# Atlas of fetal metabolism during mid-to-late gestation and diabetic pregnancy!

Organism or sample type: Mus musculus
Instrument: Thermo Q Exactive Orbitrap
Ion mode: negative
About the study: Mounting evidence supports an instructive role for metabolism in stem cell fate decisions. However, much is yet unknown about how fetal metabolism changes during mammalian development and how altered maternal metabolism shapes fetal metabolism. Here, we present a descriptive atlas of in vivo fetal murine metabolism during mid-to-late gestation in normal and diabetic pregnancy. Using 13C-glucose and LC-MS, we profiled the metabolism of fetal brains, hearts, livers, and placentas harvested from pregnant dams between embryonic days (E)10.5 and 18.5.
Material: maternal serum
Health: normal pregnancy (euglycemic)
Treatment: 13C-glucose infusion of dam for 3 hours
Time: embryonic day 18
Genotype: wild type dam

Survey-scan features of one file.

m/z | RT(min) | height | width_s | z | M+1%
314.117 | 9.21 | 1.1e5 | 21 | - | -
636.599 | 9.21 | 1.1e5 | 22 | - | -
292.032 | 9.21 | 1.0e5 | 49 | - | -
353.998 | 9.21 | 9.4e4 | 19 | - | -
228.023 | 9.21 | 7.1e4 | 34 | - | -
80.964 | 9.21 | 5.1e4 | 433 | - | -
291.210 | 9.26 | 4.9e5 | 31 | - | -
313.194 | 9.26 | 3.5e5 | 28 | - | -
643.589 | 9.26 | 3.4e5 | 25 | 1 | 52
261.006 | 9.26 | 3.4e5 | 40 | - | -
321.041 | 9.26 | 3.0e5 | 27 | - | -
175.993 | 9.26 | 2.9e5 | 37 | - | -
313.118 | 9.26 | 2.8e5 | 34 | - | -
957.147 | 9.26 | 2.5e5 | 28 | 1 | 57
328.979 | 9.26 | 2.5e5 | 40 | - | -
527.057 | 9.26 | 2.1e5 | 40 | 2 | 65
808.106 | 9.26 | 1.8e5 | 22 | 2 | 104
71.567 | 9.26 | 1.3e5 | 15 | - | -
110.007 | 9.26 | 7.3e4 | 18 | - | -
857.595 | 9.26 | 6.5e4 | 22 | - | -
159.112 | 9.26 | 6.4e4 | 46 | - | -
71.677 | 9.26 | 5.1e4 | 15 | - | -
156.042 | 9.31 | 3.4e5 | 31 | - | -
156.015 | 9.31 | 2.7e5 | 22 | - | -
156.028 | 9.31 | 2.6e5 | 18 | - | -
330.095 | 9.31 | 1.4e5 | 22 | - | -
725.087 | 9.31 | 1.3e5 | 40 | - | -
182.989 | 9.31 | 1.1e5 | 71 | - | -
268.054 | 9.31 | 9.6e4 | 25 | - | -
312.988 | 9.37 | 5.1e5 | 19 | - | -
313.036 | 9.37 | 4.4e5 | 28 | - | -
156.072 | 9.37 | 2.7e5 | 34 | - | -
78.263 | 9.37 | 2.2e5 | 34 | - | -
635.099 | 9.37 | 1.7e5 | 25 | 2 | 97
313.170 | 9.37 | 1.3e5 | 19 | - | -
212.064 | 9.37 | 9.8e4 | 22 | - | -
256.054 | 9.37 | 8.5e4 | 18 | - | -
163.956 | 9.42 | 2.3e5 | 25 | - | -
307.150 | 9.42 | 2.2e5 | 25 | - | -
290.955 | 9.42 | 2.2e5 | 16 | - | -
156.016 | 9.42 | 2.0e5 | 16 | - | -
313.130 | 9.42 | 1.7e5 | 34 | - | -
800.617 | 9.42 | 1.1e5 | 16 | - | -
335.156 | 9.42 | 9.6e4 | 16 | - | -
308.154 | 9.42 | 8.7e4 | 12 | - | -
253.030 | 9.42 | 8.0e4 | 31 | - | -
335.033 | 9.47 | 2.3e5 | 28 | - | -
291.050 | 9.47 | 1.7e5 | 16 | - | -
636.099 | 9.47 | 1.3e5 | 19 | - | -
312.999 | 9.47 | 1.1e5 | 16 | - | -
182.954 | 9.47 | 8.8e4 | 16 | - | -
203.102 | 9.47 | 8.1e4 | 19 | - | -
684.087 | 9.47 | 7.8e4 | 19 | - | -
161.007 | 9.47 | 7.1e4 | 16 | - | -
726.089 | 9.47 | 6.9e4 | 16 | - | -
182.996 | 9.47 | 4.1e4 | 22 | - | -
128.984 | 9.47 | 3.7e4 | 13 | - | -
152.985 | 9.52 | 1.6e5 | 19 | - | -
258.977 | 9.52 | 7.4e4 | 16 | - | -
239.139 | 9.52 | 6.5e4 | 421 | - | -
90.026 | 9.52 | 6.2e4 | 129 | - | -
88.039 | 9.52 | 6.1e4 | 178 | - | -
105.018 | 9.52 | 5.6e4 | 32 | - | -
607.130 | 9.52 | 5.6e4 | 13 | - | -
416.151 | 9.52 | 4.5e4 | 16 | - | -
182.946 | 9.52 | 4.3e4 | 40 | - | -
116.070 | 9.52 | 3.8e4 | 411 | - | -
94.990 | 9.52 | 3.6e4 | 22 | - | -
161.044 | 9.52 | 3.4e4 | 211 | - | -
182.979 | 9.52 | 3.0e4 | 16 | - | -
117.039 | 9.52 | 2.7e4 | 29 | - | -
134.986 | 9.52 | 2.6e4 | 22 | - | -
96.983 | 9.52 | 1.9e4 | 19 | - | -
112.050 | 9.57 | 5.3e4 | 269 | - | -
499.103 | 9.57 | 5.1e4 | 16 | - | -
758.000 | 9.57 | 4.9e4 | 19 | - | -
425.079 | 9.63 | 4.2e5 | 16 | 1 | 17
627.088 | 9.63 | 1.8e5 | 16 | 1 | 27
448.988 | 9.63 | 8.0e4 | 37 | - | -
433.009 | 9.63 | 7.3e4 | 13 | - | -
243.507 | 9.63 | 6.0e4 | 23 | - | -
175.003 | 9.63 | 5.7e4 | 22 | - | -
146.023 | 9.63 | 4.1e4 | 421 | - | -
135.070 | 9.63 | 3.9e4 | 16 | - | -
530.987 | 9.63 | 3.7e4 | 13 | - | -
185.026 | 9.63 | 3.2e4 | 16 | - | -
391.063 | 9.63 | 3.1e4 | 16 | - | -
135.023 | 9.63 | 2.5e4 | 13 | - | -
241.216 | 9.63 | 2.2e4 | 65 | - | -
307.077 | 9.68 | 4.5e5 | 16 | 1 | 10
176.000 | 9.68 | 4.4e5 | 19 | - | -
222.483 | 9.68 | 3.2e5 | 23 | 1 | 16
352.013 | 9.68 | 3.0e5 | 23 | - | -
523.085 | 9.68 | 2.5e5 | 19 | 1 | 17
432.974 | 9.68 | 1.9e5 | 20 | 1 | 20
430.986 | 9.68 | 1.9e5 | 20 | 1 | 17
368.057 | 9.68 | 1.5e5 | 16 | - | -
170.995 | 9.68 | 8.9e4 | 49 | - | -
431.014 | 9.68 | 7.3e4 | 19 | - | -
449.025 | 9.68 | 5.4e4 | 19 | - | -
175.502 | 9.68 | 3.8e4 | 22 | - | -
334.999 | 9.68 | 3.5e4 | 16 | - | -
450.986 | 9.68 | 2.9e4 | 13 | - | -
546.965 | 9.68 | 2.8e4 | 31 | - | -
116.034 | 9.68 | 2.7e4 | 409 | - | -
195.991 | 9.68 | 2.7e4 | 19 | - | -
204.937 | 9.68 | 2.7e4 | 54 | - | -
429.989 | 9.68 | 2.3e4 | 17 | - | -
139.042 | 9.68 | 2.0e4 | 13 | - | -
182.976 | 9.68 | 1.9e4 | 55 | - | -
304.990 | 9.68 | 1.9e4 | 13 | - | -
85.003 | 9.68 | 1.7e4 | 283 | - | -
114.950 | 9.68 | 1.4e4 | 58 | - | -
525.940 | 9.73 | 3.0e5 | 20 | 1 | 10
259.021 | 9.73 | 2.0e5 | 20 | 1 | 15
176.934 | 9.73 | 1.9e5 | 38 | - | -
623.916 | 9.73 | 1.3e5 | 20 | - | -
292.922 | 9.73 | 1.1e5 | 31 | - | -
246.991 | 9.73 | 9.4e4 | 20 | - | -
439.017 | 9.73 | 9.0e4 | 13 | - | -
508.963 | 9.73 | 8.7e4 | 17 | - | -
202.942 | 9.73 | 6.8e4 | 50 | - | -
374.991 | 9.73 | 6.2e4 | 20 | - | -
530.952 | 9.73 | 5.9e4 | 17 | - | -
229.953 | 9.73 | 5.7e4 | 48 | - | -
184.966 | 9.73 | 4.6e4 | 17 | - | -
222.985 | 9.73 | 3.3e4 | 20 | - | -
356.999 | 9.73 | 3.1e4 | 13 | - | -
188.018 | 9.73 | 3.1e4 | 17 | - | -
552.933 | 9.73 | 2.8e4 | 13 | - | -
262.031 | 9.73 | 2.8e4 | 13 | - | -
231.948 | 9.73 | 2.8e4 | 38 | - | -
472.968 | 9.73 | 2.7e4 | 13 | - | -
510.951 | 9.73 | 2.5e4 | 13 | - | -
428.989 | 9.73 | 2.4e4 | 13 | - | -
265.041 | 9.73 | 2.0e4 | 17 | - | -
249.148 | 9.73 | 1.9e4 | 52 | - | -
721.893 | 9.73 | 1.9e4 | 17 | - | -
625.920 | 9.73 | 1.9e4 | 13 | - | -
119.033 | 9.73 | 1.7e4 | 209 | - | -
94.954 | 9.73 | 1.7e4 | 175 | - | -
140.034 | 9.73 | 1.6e4 | 13 | - | -
467.956 | 9.79 | 8.4e4 | 24 | - | -
547.922 | 9.79 | 8.0e4 | 24 | - | -
303.082 | 9.79 | 6.5e4 | 20 | - | -
205.034 | 9.79 | 6.4e4 | 17 | - | -
103.997 | 9.79 | 5.9e4 | 71 | - | -
185.998 | 9.79 | 5.2e4 | 20 | - | -
189.087 | 9.79 | 4.3e4 | 17 | - | -
195.050 | 9.79 | 3.9e4 | 50 | - | -
151.038 | 9.79 | 3.6e4 | 29 | - | -
404.960 | 9.79 | 3.0e4 | 13 | - | -
334.878 | 9.79 | 2.9e4 | 31 | - | -
184.893 | 9.79 | 2.6e4 | 34 | - | -
485.953 | 9.79 | 2.3e4 | 20 | - | -
743.874 | 9.79 | 2.3e4 | 13 | - | -
307.006 | 9.79 | 2.2e4 | 17 | - | -
241.058 | 9.79 | 1.9e4 | 24 | - | -
470.970 | 9.79 | 1.5e4 | 34 | - | -
549.926 | 9.79 | 1.4e4 | 13 | - | -
667.879 | 9.79 | 1.2e4 | 14 | - | -
125.023 | 9.79 | 1.1e4 | 31 | - | -
352.889 | 9.79 | 1.1e4 | 24 | - | -
274.140 | 9.84 | 3.0e5 | 17 | 1 | 17
184.984 | 9.84 | 1.9e5 | 24 | 1 | 10
302.146 | 9.84 | 7.0e4 | 17 | - | -
294.028 | 9.84 | 6.3e4 | 17 | - | -
187.994 | 9.84 | 5.1e4 | 24 | - | -
216.914 | 9.84 | 4.2e4 | 31 | - | -
212.039 | 9.84 | 3.9e4 | 14 | - | -
412.880 | 9.84 | 3.3e4 | 31 | - | -
326.980 | 9.84 | 2.4e4 | 14 | - | -
236.901 | 9.84 | 2.0e4 | 31 | - | -
282.961 | 9.84 | 1.5e4 | 18 | - | -
178.902 | 9.84 | 1.3e4 | 34 | - | -
201.075 | 9.84 | 1.2e4 | 24 | - | -
254.912 | 9.91 | 1.7e5 | 34 | - | -
118.997 | 9.91 | 1.1e5 | 24 | - | -
314.904 | 9.91 | 9.6e4 | 38 | - | -
149.007 | 9.91 | 4.6e4 | 18 | - | -
372.116 | 9.91 | 3.9e4 | 17 | - | -
314.878 | 9.91 | 2.2e4 | 27 | - | -
358.885 | 9.91 | 1.9e4 | 31 | - | -
406.033 | 9.91 | 1.9e4 | 31 | - | -
434.850 | 9.91 | 1.7e4 | 28 | - | -
454.837 | 9.91 | 1.4e4 | 24 | - | -
275.022 | 9.91 | 1.2e4 | 18 | - | -
145.013 | 9.91 | 1.1e4 | 21 | - | -
190.034 | 9.96 | 2.2e5 | 18 | 1 | 6
182.937 | 9.96 | 9.1e4 | 31 | - | -
182.899 | 9.96 | 8.3e4 | 21 | - | -
180.951 | 9.96 | 3.7e4 | 41 | - | -
96.979 | 9.96 | 2.8e4 | 21 | - | -
434.862 | 9.96 | 1.8e4 | 28 | - | -
278.919 | 9.96 | 1.7e4 | 31 | - | -
343.993 | 10.02 | 3.6e5 | 14 | - | -
216.927 | 10.02 | 2.0e5 | 38 | - | -
146.044 | 10.02 | 2.0e5 | 18 | - | -
201.134 | 10.02 | 1.7e5 | 21 | 1 | 7
308.056 | 10.02 | 1.0e5 | 41 | - | -
136.960 | 10.02 | 7.7e4 | 38 | - | -
116.927 | 10.02 | 7.5e4 | 14 | - | -
94.991 | 10.02 | 5.1e4 | 34 | - | -
238.909 | 10.02 | 4.5e4 | 34 | - | -
336.886 | 10.02 | 4.3e4 | 34 | - | -
289.067 | 10.02 | 3.9e4 | 38 | - | -
260.124 | 10.02 | 3.8e4 | 14 | - | -
276.894 | 10.02 | 3.0e4 | 34 | - | -
356.860 | 10.02 | 2.3e4 | 34 | - | -
330.900 | 10.02 | 2.1e4 | 21 | - | -
232.901 | 10.02 | 2.1e4 | 34 | - | -
184.060 | 10.02 | 2.0e4 | 230 | - | -
134.924 | 10.02 | 1.8e4 | 31 | - | -
234.925 | 10.02 | 1.8e4 | 31 | - | -
175.945 | 10.02 | 1.5e4 | 24 | - | -
312.890 | 10.02 | 1.5e4 | 28 | - | -
299.112 | 10.02 | 1.5e4 | 14 | - | -
348.911 | 10.02 | 1.5e4 | 21 | - | -
316.887 | 10.02 | 1.3e4 | 24 | - | -
545.102 | 10.02 | 1.3e4 | 14 | - | -
160.948 | 10.02 | 1.2e4 | 31 | - | -
173.956 | 10.02 | 1.2e4 | 18 | - | -
174.945 | 10.08 | 2.7e5 | 38 | - | -
118.950 | 10.08 | 1.5e5 | 41 | - | -
136.948 | 10.08 | 1.1e5 | 41 | 1 | 12
172.956 | 10.08 | 1.0e5 | 28 | - | -
252.923 | 10.08 | 8.1e4 | 28 | - | -
140.964 | 10.08 | 5.2e4 | 28 | - | -
152.925 | 10.08 | 4.6e4 | 38 | - | -
313.003 | 10.08 | 4.1e4 | 35 | - | -
196.928 | 10.08 | 4.1e4 | 31 | - | -
168.980 | 10.08 | 3.5e4 | 21 | - | -
234.912 | 10.08 | 3.3e4 | 24 | - | -
220.898 | 10.08 | 3.0e4 | 31 | - | -
238.897 | 10.08 | 3.0e4 | 31 | - | -
120.011 | 10.08 | 2.9e4 | 32 | - | -
294.904 | 10.08 | 2.0e4 | 34 | - | -
356.896 | 10.08 | 1.9e4 | 31 | - | -
278.889 | 10.08 | 1.7e4 | 21 | - | -
236.873 | 10.08 | 1.5e4 | 18 | - | -
236.920 | 10.08 | 1.3e4 | 21 | - | -
145.948 | 10.08 | 1.3e4 | 34 | - | -
256.908 | 10.08 | 1.3e4 | 28 | - | -
240.889 | 10.08 | 1.2e4 | 14 | - | -
260.909 | 10.08 | 1.2e4 | 18 | - | -
167.943 | 10.08 | 1.2e4 | 21 | - | -
312.007 | 10.08 | 1.2e4 | 14 | - | -
328.924 | 10.08 | 1.2e4 | 18 | - | -
270.934 | 10.08 | 1.1e4 | 21 | - | -
321.093 | 10.08 | 1.1e4 | 14 | - | -
178.938 | 10.08 | 1.1e4 | 18 | - | -
165.039 | 10.14 | 1.7e5 | 21 | 1 | 7
236.022 | 10.14 | 1.3e5 | 14 | - | -
158.942 | 10.14 | 9.8e4 | 28 | - | -
176.940 | 10.14 | 6.7e4 | 31 | - | -
122.966 | 10.14 | 6.5e4 | 28 | - | -
306.075 | 10.14 | 5.4e4 | 116 | - | -
184.966 | 10.14 | 5.2e4 | 65 | - | -
224.914 | 10.14 | 4.3e4 | 28 | - | -
156.942 | 10.14 | 3.4e4 | 25 | - | -
286.012 | 10.14 | 3.3e4 | 31 | - | -
192.918 | 10.14 | 3.3e4 | 31 | - | -
198.953 | 10.14 | 2.8e4 | 42 | - | -
260.891 | 10.14 | 2.7e4 | 28 | - | -
188.938 | 10.14 | 2.6e4 | 21 | - | -
206.045 | 10.14 | 2.4e4 | 31 | - | -
259.012 | 10.14 | 2.2e4 | 34 | - | -
140.977 | 10.14 | 2.2e4 | 25 | - | -
250.036 | 10.14 | 2.1e4 | 31 | - | -
282.006 | 10.14 | 2.1e4 | 25 | - | -
180.956 | 10.14 | 1.9e4 | 21 | - | -
166.956 | 10.14 | 1.8e4 | 25 | - | -
250.947 | 10.14 | 1.7e4 | 25 | - | -
214.938 | 10.14 | 1.7e4 | 21 | - | -
390.979 | 10.14 | 1.6e4 | 31 | - | -
138.940 | 10.14 | 1.5e4 | 21 | - | -
274.905 | 10.14 | 1.5e4 | 18 | - | -
258.920 | 10.14 | 1.4e4 | 21 | - | -
204.912 | 10.14 | 1.4e4 | 18 | - | -
222.914 | 10.14 | 1.2e4 | 14 | - | -
254.919 | 10.14 | 1.1e4 | 18 | - | -
242.913 | 10.14 | 1.1e4 | 14 | - | -
611.142 | 10.20 | 5.0e4 | 18 | - | -
254.875 | 10.20 | 3.9e4 | 25 | - | -
184.895 | 10.20 | 2.0e4 | 21 | - | -
184.968 | 10.20 | 1.8e4 | 24 | - | -
95.003 | 10.20 | 1.8e4 | 308 | - | -
268.070 | 10.20 | 1.1e4 | 18 | - | -
351.055 | 10.26 | 2.0e5 | 14 | 1 | 22
216.918 | 10.26 | 1.9e5 | 14 | - | -
270.924 | 10.26 | 1.4e5 | 14 | - | -
365.118 | 10.26 | 8.3e4 | 18 | - | -
257.991 | 10.26 | 7.7e4 | 21 | 1 | 17
186.964 | 10.26 | 7.4e4 | 18 | - | -
314.894 | 10.26 | 6.5e4 | 11 | - | -
158.933 | 10.26 | 6.1e4 | 14 | - | -
166.974 | 10.26 | 4.6e4 | 18 | - | -
272.913 | 10.26 | 3.7e4 | 14 | - | -
261.001 | 10.26 | 3.4e4 | 21 | - | -
232.892 | 10.26 | 2.7e4 | 38 | - | -
182.943 | 10.26 | 1.9e4 | 31 | - | -
294.893 | 10.26 | 1.8e4 | 24 | - | -
200.985 | 10.26 | 1.5e4 | 18 | - | -
194.935 | 10.31 | 3.5e5 | 24 | - | -
118.940 | 10.31 | 3.3e5 | 27 | - | -
389.049 | 10.31 | 1.4e5 | 17 | - | -
308.047 | 10.31 | 1.1e5 | 31 | - | -
96.932 | 10.31 | 8.6e4 | 14 | - | -
175.023 | 10.31 | 8.3e4 | 24 | - | -
238.890 | 10.31 | 6.2e4 | 24 | - | -
264.941 | 10.31 | 6.1e4 | 17 | - | -
152.916 | 10.31 | 5.3e4 | 27 | - | -
238.878 | 10.31 | 4.4e4 | 21 | - | -
79.955 | 10.31 | 4.1e4 | 11 | - | -
306.996 | 10.31 | 3.8e4 | 14 | - | -
254.991 | 10.31 | 3.4e4 | 21 | - | -
96.944 | 10.31 | 3.4e4 | 24 | - | -
358.954 | 10.31 | 3.3e4 | 14 | - | -
218.943 | 10.31 | 3.2e4 | 21 | - | -
525.930 | 10.31 | 1.9e4 | 17 | - | -
96.984 | 10.37 | 3.1e5 | 14 | - | -
194.997 | 10.37 | 2.6e5 | 17 | - | -
138.969 | 10.37 | 2.0e5 | 17 | - | -
96.950 | 10.37 | 1.5e5 | 14 | - | -
183.028 | 10.37 | 9.2e4 | 65 | - | -
136.938 | 10.37 | 8.3e4 | 27 | - | -
96.954 | 10.37 | 8.2e4 | 21 | - | -
216.896 | 10.37 | 7.5e4 | 24 | - | -
352.831 | 10.37 | 5.6e4 | 21 | - | -
338.853 | 10.37 | 4.2e4 | 17 | - | -
450.799 | 10.37 | 4.2e4 | 17 | - | -
194.904 | 10.37 | 3.9e4 | 24 | - | -
182.974 | 10.37 | 3.8e4 | 276 | - | -
194.948 | 10.37 | 3.4e4 | 14 | - | -
134.914 | 10.37 | 3.2e4 | 24 | - | -
143.070 | 10.37 | 3.1e4 | 418 | - | -
185.026 | 10.37 | 3.0e4 | 42 | - | -
184.951 | 10.37 | 2.9e4 | 78 | - | -
472.818 | 10.37 | 1.8e4 | 14 | - | -
334.868 | 10.37 | 1.6e4 | 14 | - | -
120.936 | 10.37 | 1.5e4 | 24 | - | -
137.023 | 10.37 | 1.5e4 | 206 | - | -
217.896 | 10.37 | 1.4e4 | 14 | - | -
199.096 | 10.37 | 1.3e4 | 58 | - | -
185.117 | 10.37 | 1.3e4 | 49 | - | -
195.925 | 10.43 | 5.4e5 | 17 | - | -
174.936 | 10.43 | 4.3e5 | 21 | - | -
412.840 | 10.43 | 2.5e5 | 17 | 1 | 11
292.894 | 10.43 | 2.4e5 | 17 | - | -
97.958 | 10.43 | 2.2e5 | 17 | - | -
176.915 | 10.43 | 2.1e5 | 17 | - | -
254.893 | 10.43 | 2.0e5 | 17 | - | -
434.824 | 10.43 | 1.9e5 | 17 | - | -
330.840 | 10.43 | 1.7e5 | 17 | - | -
218.904 | 10.43 | 1.6e5 | 24 | - | -
316.871 | 10.43 | 1.4e5 | 17 | - | -
254.903 | 10.43 | 1.1e5 | 24 | - | -
330.849 | 10.43 | 1.0e5 | 21 | - | -
85.028 | 10.43 | 9.7e4 | 14 | - | -
503.981 | 10.43 | 9.3e4 | 24 | - | -
182.971 | 10.43 | 8.8e4 | 418 | - | -
466.970 | 10.43 | 6.7e4 | 20 | - | -
198.918 | 10.43 | 6.4e4 | 17 | - | -
252.913 | 10.43 | 5.9e4 | 17 | - | -
236.882 | 10.43 | 5.8e4 | 17 | - | -
198.926 | 10.43 | 5.3e4 | 17 | - | -
428.818 | 10.43 | 5.3e4 | 17 | - | -
532.788 | 10.43 | 5.1e4 | 17 | - | -
176.931 | 10.43 | 3.7e4 | 17 | - | -
374.841 | 10.43 | 3.5e4 | 17 | - | -
218.912 | 10.43 | 3.2e4 | 21 | - | -
196.893 | 10.43 | 3.1e4 | 14 | - | -
103.002 | 10.43 | 3.1e4 | 282 | - | -
450.785 | 10.43 | 3.0e4 | 17 | - | -
256.889 | 10.43 | 2.8e4 | 14 | - | -
175.936 | 10.43 | 2.7e4 | 17 | - | -
332.836 | 10.43 | 2.7e4 | 17 | - | -
368.007 | 10.43 | 2.7e4 | 28 | - | -
623.930 | 10.43 | 2.6e4 | 20 | - | -
352.869 | 10.43 | 2.5e4 | 17 | - | -
316.880 | 10.43 | 2.4e4 | 14 | - | -
332.846 | 10.43 | 2.4e4 | 14 | - | -
196.995 | 10.43 | 2.3e4 | 17 | - | -
279.232 | 10.43 | 2.3e4 | 86 | - | -
408.009 | 10.43 | 2.1e4 | 17 | - | -
554.776 | 10.43 | 2.0e4 | 14 | - | -
156.938 | 10.43 | 1.9e4 | 28 | - | -
124.039 | 10.43 | 1.5e4 | 388 | - | -
280.890 | 10.43 | 1.5e4 | 14 | - | -
314.863 | 10.49 | 3.8e5 | 20 | 1 | 15
336.857 | 10.49 | 3.5e5 | 24 | - | -
96.934 | 10.49 | 2.6e5 | 17 | - | -
369.004 | 10.49 | 2.3e5 | 38 | 1 | 14
232.882 | 10.49 | 1.6e5 | 24 | - | -
434.811 | 10.49 | 1.1e5 | 20 | 1 | 20
182.896 | 10.49 | 9.8e4 | 21 | - | -
183.998 | 10.49 | 8.4e4 | 24 | - | -
456.806 | 10.49 | 7.0e4 | 17 | - | -
173.033 | 10.49 | 4.6e4 | 20 | - | -
232.873 | 10.49 | 3.4e4 | 21 | - | -
